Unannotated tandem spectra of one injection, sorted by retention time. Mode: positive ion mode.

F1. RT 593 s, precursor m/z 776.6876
88.1135 22
135.1125 1
184.0720 2
285.3167 1
369.3535 6
370.3517 2
467.4163 1
481.4375 1
495.4311 2
723.6918 3
741.7218 14
741.7488 1
744.6179 1
758.5642 2
759.5208 2
759.7263 7
759.8008 1
776.6886 100

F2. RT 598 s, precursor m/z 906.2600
207.0278 1
221.0831 3
281.0490 3
285.0038 1
295.0985 1
341.0120 1
341.0237 2
355.0708 11
429.0867 22
503.0927 2
561.4792 5
561.5098 3
577.1241 2
587.4897 1
591.5242 2
591.5670 2
592.5652 5
593.5339 2
600.5087 2
604.5168 1
609.4767 1
647.5150 1
651.1346 1
856.7327 6
870.7933 12
888.8181 1
889.7446 3
906.2493 100

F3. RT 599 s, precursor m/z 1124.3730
88.1133 15
369.3420 2
850.7024 2
1106.8818 6
1106.9429 3
1115.7552 3
1124.3640 100

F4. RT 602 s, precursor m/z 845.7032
261.2208 5
263.2362 3
313.2752 4
545.4523 18
546.4558 39
547.4675 58
548.4720 100
549.4854 31
550.4886 58
551.5013 3
552.5033 4
571.4686 29
572.4731 68
573.4847 20
574.4878 50
575.5014 14
576.5027 32
577.5156 10
578.5172 21
599.4984 24
600.5027 70
601.5163 3
602.5159 11
604.5385 4
810.6974 12
828.7077 86
843.0293 4

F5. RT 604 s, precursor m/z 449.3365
59.0628 100
102.1278 7
449.3398 79

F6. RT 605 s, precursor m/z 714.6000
147.1200 2
161.1342 4
175.1481 3
189.1648 2
219.2122 2
243.2149 3
259.2426 3
287.2795 2
367.3334 14
368.3494 4
369.3489 100
385.3507 13
697.5876 2
697.6805 4
714.5988 68

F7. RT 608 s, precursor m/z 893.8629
88.1130 38
89.1154 11
102.1259 32
323.0975 29
324.0994 16
575.3829 10
576.3909 28
576.5129 31
577.5096 22
578.5189 35
580.5276 14
592.3918 17
592.4966 20
594.5183 25
606.5437 36
806.5555 13
816.6279 10
828.6614 40
846.6479 19
846.6724 60
858.7022 100
858.7332 19
858.7611 20
858.8208 14
864.6964 26
875.8860 14
876.7045 27
876.7269 36

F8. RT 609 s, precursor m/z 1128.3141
221.0834 3
281.0500 3
295.1009 2
299.0598 1
341.0156 2
355.0685 10
369.1187 1
415.0366 1
429.0873 11
503.1046 4
577.1222 1
651.1390 1
1095.2583 1
1111.2737 3
1124.6630 1
1128.3080 100

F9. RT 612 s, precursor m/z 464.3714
74.0974 61
88.1142 19
102.1292 7
165.0390 2
222.7939 2
222.9003 10
223.0658 7
227.1787 15
343.0166 36
391.3101 3
428.0031 7
431.0773 17
446.3778 7
464.3739 100

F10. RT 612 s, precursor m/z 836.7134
147.1154 2
279.2283 2
367.3352 26
369.3497 100
535.4661 3
536.4769 6
537.4786 13
538.4862 15
539.4895 12
548.4689 2
549.4858 2
550.4823 5
562.4880 12
563.4955 16
564.4963 4
565.4973 4
575.5092 4
576.5059 12
577.5055 14
590.5129 3
605.5394 3
647.5719 23
819.6713 3
819.7263 4

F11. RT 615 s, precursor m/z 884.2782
313.2718 1
551.4935 1
563.5003 5
565.5194 1
577.5148 1
578.8109 2
579.8208 26
580.8262 22
581.8339 9
585.4857 2
587.5032 2
589.5135 1
591.5388 1
597.4752 2
599.4980 2
601.5146 2
611.5035 3
611.8753 15
612.8861 11
613.8923 4
614.8890 2
621.4730 1
625.5226 1
866.8249 2
867.7371 3
877.7205 7
881.4296 1
884.2764 100

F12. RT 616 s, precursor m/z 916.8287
59.0631 1
88.1131 12
369.3513 1
603.5229 1
605.5505 1
612.5982 1
839.4622 1
881.7383 1
899.7856 1
913.8720 1
916.8196 100

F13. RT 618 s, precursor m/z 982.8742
102.1284 20
277.2148 1
295.2258 1
369.3488 5
599.4983 3
601.5148 3
603.5306 1
615.4914 1
616.4930 1
663.5704 2
687.6255 1
688.6247 1
726.5588 1
905.6455 1
922.7266 1
947.8289 3
965.7304 5
965.7751 1
965.8405 1
979.7228 1
982.8684 100

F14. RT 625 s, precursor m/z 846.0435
184.0708 6
369.3541 2
551.4951 7
575.5118 8
758.5620 100
759.5565 12

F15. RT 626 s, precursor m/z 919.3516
612.8853 13
613.8879 80
614.8915 100
615.9005 20
916.3951 5
919.3481 91

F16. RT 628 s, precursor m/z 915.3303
609.8638 11
610.8691 75
611.8759 76
612.8818 57
613.8882 26
614.8915 4
912.3861 3
915.3257 100

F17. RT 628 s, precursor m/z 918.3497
611.9025 6
612.8819 35
613.8873 100
614.8959 34
615.5132 7
615.8933 7
915.3979 6
918.3443 66

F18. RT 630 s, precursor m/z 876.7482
263.2361 3
264.2421 2
573.4801 2
574.4896 8
575.4982 34
576.5038 70
577.5089 100
578.5196 70
579.5230 79
580.5319 5
581.5369 7
601.5153 21
602.5195 71
603.5237 91
604.5351 7
605.5385 8
841.7520 5
859.7623 31
873.9756 5

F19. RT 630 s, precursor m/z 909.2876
88.1122 1
102.1284 1
355.0709 1
579.5300 1
603.8246 1
604.8318 11
604.8931 1
605.8392 15
606.8456 13
607.8533 12
608.8579 11
609.8658 8
610.8705 7
611.8769 3
612.8818 3
613.8878 1
623.4902 1
652.5878 1
905.7533 4
909.2906 100

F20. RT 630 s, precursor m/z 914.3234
608.8564 4
609.8652 37
610.8713 43
611.8776 32
612.8837 19
613.8890 8
614.8951 1
895.8585 1
911.3785 1
914.3228 100

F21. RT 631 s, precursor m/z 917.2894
611.8779 19
612.8823 100
613.8898 75
614.8940 12
914.3892 3

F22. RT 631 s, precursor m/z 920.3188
612.8832 4
613.8900 35
614.8936 87
615.8960 100
616.9009 5

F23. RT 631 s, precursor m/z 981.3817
88.1134 16
221.0852 9
222.0840 5
281.0501 13
282.0564 5
291.2308 3
296.0969 3
341.0173 4
355.0680 17
356.0662 9
359.0320 3
369.3446 5
429.0766 11
429.0918 13
430.0864 20
503.1060 14
504.1083 8
599.5121 3
601.5128 10
603.5343 5
627.5336 3
656.5042 4
689.6318 4
921.6353 4
963.7411 3
964.6995 10
964.7382 26
981.3854 100

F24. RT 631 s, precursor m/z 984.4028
88.1133 11
89.1161 1
102.1293 5
222.0952 1
282.0494 1
369.3530 2
430.0997 1
431.0822 1
433.0734 1
505.1247 1
615.5145 2
908.7051 1
966.7118 1
967.7960 1
981.2535 1
984.3976 100

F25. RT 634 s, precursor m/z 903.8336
59.0628 4
369.3510 3
370.3546 3
574.4879 3
575.4985 4
576.5037 6
577.5109 5
578.5204 8
579.5233 10
580.5310 7
581.5368 3
600.5072 7
601.5106 18
602.5170 27
603.5279 59
604.5330 100
605.5411 29
606.5456 28
607.5585 5
608.5565 5
628.5347 3
629.5425 8
630.5461 11
868.7697 4
886.7823 30
900.9113 3

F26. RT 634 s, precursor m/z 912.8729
264.2680 14
282.2783 2
565.5163 3
579.5341 5
591.5321 8
593.5471 12
608.8583 4
609.8670 5
610.8669 4
611.5020 4
611.8807 3
614.6208 9
625.5154 3
628.5992 2
630.6141 9
632.6312 100
639.5323 5
830.7274 5
894.8597 13
895.7704 8

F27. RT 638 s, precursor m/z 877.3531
265.2527 2
575.5012 19
576.5041 9
577.5157 100
578.5203 46
579.5312 18
580.5356 9
603.5316 68
604.5366 33
859.7692 2
860.7729 2

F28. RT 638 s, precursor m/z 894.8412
59.0663 1
88.1137 14
248.1728 1
325.0958 1
341.0873 1
369.3513 1
551.4980 1
576.3743 1
577.5117 1
593.3578 1
593.5452 1
594.5327 1
603.5203 1
604.5353 1
605.5400 2
607.5453 1
621.6016 1
635.5925 1
829.6548 7
847.6646 6
847.7021 2
859.7034 7
859.7422 2
859.7641 1
877.6962 2
877.7352 3
877.8737 2
894.8358 100

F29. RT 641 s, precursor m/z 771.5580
161.1362 1
177.1649 1
201.1589 1
343.1954 45
361.2048 2
369.3506 15
403.2069 1
771.5572 100

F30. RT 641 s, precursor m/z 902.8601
263.2365 4
265.2523 4
339.2884 3
341.3033 2
575.5005 25
577.5156 11
601.5146 73
603.5296 100
605.5449 72
607.5601 2
629.5469 30
631.5609 3
867.7731 5
885.7846 27
899.9077 6

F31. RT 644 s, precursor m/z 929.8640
574.4832 5
578.5191 4
599.4996 15
600.5009 26
601.5147 37
602.5187 70
603.5307 9
604.5333 17
605.5473 6
606.5484 11
627.5319 10
628.5355 19
629.5452 43
630.5502 91
631.5611 48
632.5656 100
633.5793 5
634.5817 12
655.5596 4
656.5649 10
894.7908 6
912.8018 58
926.8404 5

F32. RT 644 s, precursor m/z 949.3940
88.1131 1
102.1278 1
612.8798 15
613.8857 7
642.8889 1
643.9257 2
644.9402 31
645.9448 17
646.9415 1
949.3972 100

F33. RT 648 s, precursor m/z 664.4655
88.1128 4
102.1287 11
184.0775 6
277.2137 14
295.2259 6
369.3472 100
370.3498 7
370.3689 7
381.3503 12
382.3599 17
496.2753 21
552.3170 8
576.4208 11
577.4005 6
577.4514 12
608.3750 13
608.3850 13
608.4120 9
629.4617 12
629.5327 50
629.6370 9
647.5428 69
647.6682 24
655.9986 12

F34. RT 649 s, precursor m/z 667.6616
147.1170 3
161.1327 3
369.3516 72
370.3550 100

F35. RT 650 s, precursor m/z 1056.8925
149.0228 8
167.0327 2
261.1484 3
279.1602 5
369.3519 6
391.2818 100
408.3103 5
666.6194 4
1039.9043 2
1039.9315 3
1056.8981 35

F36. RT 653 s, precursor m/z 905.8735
575.5018 8
576.5049 14
577.5175 10
578.5195 18
603.5329 51
604.5364 92
605.5482 56
606.5514 100
607.5643 19
608.5668 37
631.5640 14
632.5673 30
634.5827 2
888.8037 7
902.9186 4

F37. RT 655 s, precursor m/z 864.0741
561.5256 6
562.5285 9
563.5368 51
564.5414 100
565.5557 10
566.5542 22
578.5274 4
589.5524 12
590.5549 29
592.5661 2
603.5286 5
604.5341 13
606.5436 7
762.6148 2
828.7947 3
846.7993 13

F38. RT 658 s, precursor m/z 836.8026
535.5025 6
537.5208 67
551.5009 4
563.5356 100
565.5513 7
577.5154 19
591.5703 4
819.7745 17
836.7989 73

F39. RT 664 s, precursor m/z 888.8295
561.5176 2
565.5532 2
573.4843 2
575.5048 1
587.5391 13
589.5539 35
591.5710 54
593.5858 9
601.5165 8
603.5322 7
615.5695 11
617.5850 4
629.5467 1
871.8107 14
871.9218 1
888.8273 100

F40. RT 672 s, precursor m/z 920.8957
535.4679 6
537.4862 13
549.4875 13
551.5005 6
563.4987 13
565.5167 7
577.5178 58
591.5330 11
593.5464 10
605.5466 18
607.5612 3
619.5624 29
621.5783 93
633.5797 15
635.5965 6
647.5939 100
649.6115 16
661.6096 23
663.6229 5
675.6277 7
903.8415 3

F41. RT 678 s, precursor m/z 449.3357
59.0629 98
88.1115 4
321.1188 8
368.3315 9
449.3386 100

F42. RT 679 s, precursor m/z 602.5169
88.1135 56
602.5182 100

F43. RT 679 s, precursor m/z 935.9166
549.4827 5
550.4839 5
551.4971 14
552.5035 24
577.5157 25
578.5187 44
579.5305 7
580.5345 8
605.5464 9
606.5506 18
607.5615 4
608.5656 9
633.5751 18
634.5797 35
635.5928 30
636.5959 64
661.6079 45
662.6124 100
663.6246 4
664.6262 7
690.6431 5
918.8516 3

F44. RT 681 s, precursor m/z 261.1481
88.1158 3
98.9770 100
99.9792 45
116.9915 12
140.0051 39
140.9700 19
141.0096 32
158.9999 18
159.9985 9
160.0351 5
178.0094 24

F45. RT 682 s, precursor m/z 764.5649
88.1152 2
102.1286 15
184.0737 3
413.2882 2
579.5286 8
579.5447 21
617.1766 4
747.7854 2
747.8155 1
764.5668 100

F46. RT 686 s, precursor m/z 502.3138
88.1133 36
102.1312 3
369.3427 11
369.3529 2
369.3608 2
376.9594 5
485.3323 17
502.3134 100

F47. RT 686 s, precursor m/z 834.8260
184.0672 1
184.0763 2
265.2517 2
281.0472 2
444.4098 6
477.4608 6
505.4839 2
505.5015 11
507.4758 2
533.5240 25
535.5450 56
561.5315 3
561.5657 10
563.5048 2
563.5768 8
799.8282 3
817.8159 7
817.8428 6
834.8165 100

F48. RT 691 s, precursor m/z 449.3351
59.0628 67
102.1278 2
241.0871 2
337.2409 1
368.3395 3
389.0632 2
405.0289 3
449.3381 100

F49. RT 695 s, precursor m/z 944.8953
369.3495 5
561.5154 2
575.5015 4
601.5092 2
601.5354 1
617.5880 4
643.6016 6
645.6149 21
647.6295 53
671.6320 21
673.6489 2
687.6317 1
927.8446 3
927.8757 10
927.9335 3
941.8524 2
944.8899 100

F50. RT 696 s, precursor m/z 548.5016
88.1126 3
102.1282 3
107.0496 12
149.0594 25
163.1037 2
163.1158 4
167.0689 17
204.9966 2
345.2088 3
419.3487 85
468.3917 2
475.4120 100
489.2549 6
507.3871 4
531.3817 3
531.4050 11
531.4705 12
531.4852 4
548.4976 53

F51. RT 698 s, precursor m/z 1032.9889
88.1130 6
240.9468 1
369.3466 2
477.2288 2
495.2545 1
616.7988 1
650.6404 1
689.6414 1
729.5070 2
733.6698 1
747.5234 1
759.7064 1
853.4990 1
983.7507 7
983.7761 4
997.8193 3
999.8023 12
1015.8396 1
1015.8588 1
1015.9235 3
1016.0765 1
1032.9796 100

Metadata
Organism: Rattus norvegicus
Time: 52 weeks of diet
Method: reversed phase LC-QTOF
Genotype: high capacity runner
Treatment: caloric restriction 40%
Feeding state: Fed
Material: plasma
Study: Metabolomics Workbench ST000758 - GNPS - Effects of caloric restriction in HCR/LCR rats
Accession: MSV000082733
